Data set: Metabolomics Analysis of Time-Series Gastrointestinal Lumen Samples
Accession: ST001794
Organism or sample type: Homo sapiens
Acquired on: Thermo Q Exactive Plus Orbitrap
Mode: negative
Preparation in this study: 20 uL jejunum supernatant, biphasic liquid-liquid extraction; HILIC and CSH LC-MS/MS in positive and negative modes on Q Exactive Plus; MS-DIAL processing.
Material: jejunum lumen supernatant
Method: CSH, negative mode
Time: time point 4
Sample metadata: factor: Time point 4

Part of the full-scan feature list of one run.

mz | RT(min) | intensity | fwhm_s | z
140.9853 | 9.31 | 2.2e5 | 4 | -
413.0019 | 9.31 | 2.0e5 | 2 | -
213.0206 | 9.31 | 1.7e5 | 15 | -
434.3372 | 9.31 | 1.4e5 | 6 | -
218.9624 | 9.31 | 7.4e4 | 6 | -
213.0150 | 9.31 | 7.1e4 | 4 | -
418.9661 | 9.31 | 6.8e4 | 5 | -
217.0067 | 9.32 | 8.1e4 | 4 | -
214.0129 | 9.32 | 5.8e4 | 6 | -
374.0125 | 9.33 | 1.4e5 | 4 | -
508.9836 | 9.33 | 7.5e4 | 10 | -
215.0809 | 9.33 | 6.2e4 | 7 | -
262.9755 | 9.34 | 1.6e5 | 6 | -
196.0237 | 9.34 | 1.5e5 | 2 | -
434.9797 | 9.34 | 6.4e4 | 12 | -
412.9651 | 9.35 | 1.2e5 | 6 | -
136.9897 | 9.35 | 1.2e5 | 4 | -
332.9945 | 9.35 | 1.3e5 | 4 | -
166.9924 | 9.35 | 1.2e5 | 5 | -
322.8931 | 9.35 | 7.3e4 | 5 | -
159.9774 | 9.35 | 5.9e4 | 6 | -
135.0343 | 9.36 | 2.6e5 | 14 | -
213.1350 | 9.36 | 1.6e5 | 11 | -
439.2826 | 9.36 | 1.3e5 | 4 | -
220.0189 | 9.36 | 1.3e5 | 3 | -
215.0670 | 9.36 | 9.3e4 | 3 | -
278.9380 | 9.36 | 7.0e4 | 11 | -
234.9808 | 9.36 | 6.7e4 | 19 | -
139.0055 | 9.37 | 4.3e5 | 6 | -
137.0260 | 9.37 | 2.2e5 | 15 | -
212.1034 | 9.37 | 1.6e5 | 3 | -
468.9681 | 9.37 | 1.1e5 | 3 | -
142.0034 | 9.37 | 6.6e4 | 5 | -
212.0450 | 9.38 | 9.7e4 | 4 | -
224.0224 | 9.38 | 1.6e5 | 3 | -
157.0855 | 9.38 | 1.3e5 | 3 | -
148.1116 | 9.39 | 1.6e5 | 8 | -
482.3319 | 9.40 | 1.2e5 | 9 | -
370.2431 | 9.40 | 6.6e4 | 4 | -
140.9844 | 9.40 | 2.3e5 | 4 | -
398.9858 | 9.40 | 1.9e5 | 3 | -
141.0097 | 9.40 | 1.5e5 | 4 | -
373.0457 | 9.40 | 7.4e4 | 10 | -
314.9268 | 9.41 | 3.0e5 | 73 | -
306.0256 | 9.41 | 1.7e5 | 3 | -
141.0475 | 9.41 | 1.6e5 | 4 | -
233.9232 | 9.41 | 1.6e5 | 2 | -
129.0906 | 9.41 | 1.4e5 | 2 | -
440.9478 | 9.41 | 1.0e5 | 2 | -
138.0181 | 9.41 | 7.2e4 | 16 | -
483.3264 | 9.41 | 7.0e4 | 9 | -
127.0360 | 9.41 | 6.0e4 | 7 | -
116.9709 | 9.42 | 3.9e5 | 59 | -
413.0018 | 9.42 | 1.9e5 | 2 | -
391.2733 | 9.42 | 1.5e5 | 5 | -
577.4131 | 9.42 | 1.2e5 | 17 | -
297.9968 | 9.42 | 7.7e4 | 6 | -
494.9193 | 9.42 | 6.5e4 | 6 | -
300.0085 | 9.42 | 6.3e4 | 6 | -
537.0152 | 9.42 | 6.2e4 | 6 | -
345.0144 | 9.42 | 1.8e5 | 15 | -
215.0812 | 9.42 | 1.4e5 | 7 | -
159.9774 | 9.42 | 9.3e4 | 6 | -
266.9623 | 9.42 | 6.4e4 | 10 | -
347.0103 | 9.42 | 6.3e4 | 3 | -
276.9420 | 9.43 | 2.1e5 | 15 | -
508.9352 | 9.43 | 1.4e5 | 3 | -
418.9664 | 9.43 | 6.6e4 | 4 | -
213.0143 | 9.43 | 6.0e4 | 4 | -
135.0343 | 9.44 | 2.3e5 | 5 | -
156.9421 | 9.44 | 1.4e5 | 6 | -
404.9504 | 9.44 | 7.4e4 | 15 | -
143.1062 | 9.45 | 3.8e5 | 58 | -
146.0959 | 9.45 | 6.3e4 | 9 | -
310.9010 | 9.45 | 1.5e5 | 3 | -
394.2619 | 9.45 | 1.2e5 | 3 | -
450.3135 | 9.45 | 1.2e5 | 4 | -
212.0993 | 9.46 | 1.9e5 | 19 | -
288.9078 | 9.46 | 6.3e4 | 8 | -
290.1753 | 9.46 | 5.7e4 | 3 | -
262.0201 | 9.47 | 2.3e5 | 4 | -
214.1267 | 9.47 | 6.6e4 | 3 | -
363.2560 | 9.47 | 6.4e4 | 12 | -
126.0909 | 9.47 | 1.5e5 | 2 | -
427.0174 | 9.47 | 6.3e4 | 5 | -
116.0239 | 9.47 | 6.0e4 | 6 | -
143.9899 | 9.48 | 7.4e4 | 21 | -
280.9776 | 9.49 | 1.1e5 | 7 | -
420.3219 | 9.49 | 1.1e5 | 11 | -
359.1521 | 9.50 | 1.2e5 | 13 | -
269.2480 | 9.50 | 6.4e4 | 7 | -
127.0024 | 9.51 | 7.7e4 | 3 | -
409.2436 | 9.51 | 6.9e4 | 5 | -
334.9493 | 9.51 | 6.0e4 | 11 | -
176.9481 | 9.52 | 1.3e5 | 11 | -
387.0614 | 9.52 | 7.4e4 | 15 | -
135.0343 | 9.52 | 2.4e5 | 5 | -
213.0219 | 9.52 | 1.6e5 | 4 | -
470.2667 | 9.52 | 6.4e4 | 3 | -
213.1356 | 9.53 | 1.5e5 | 5 | -
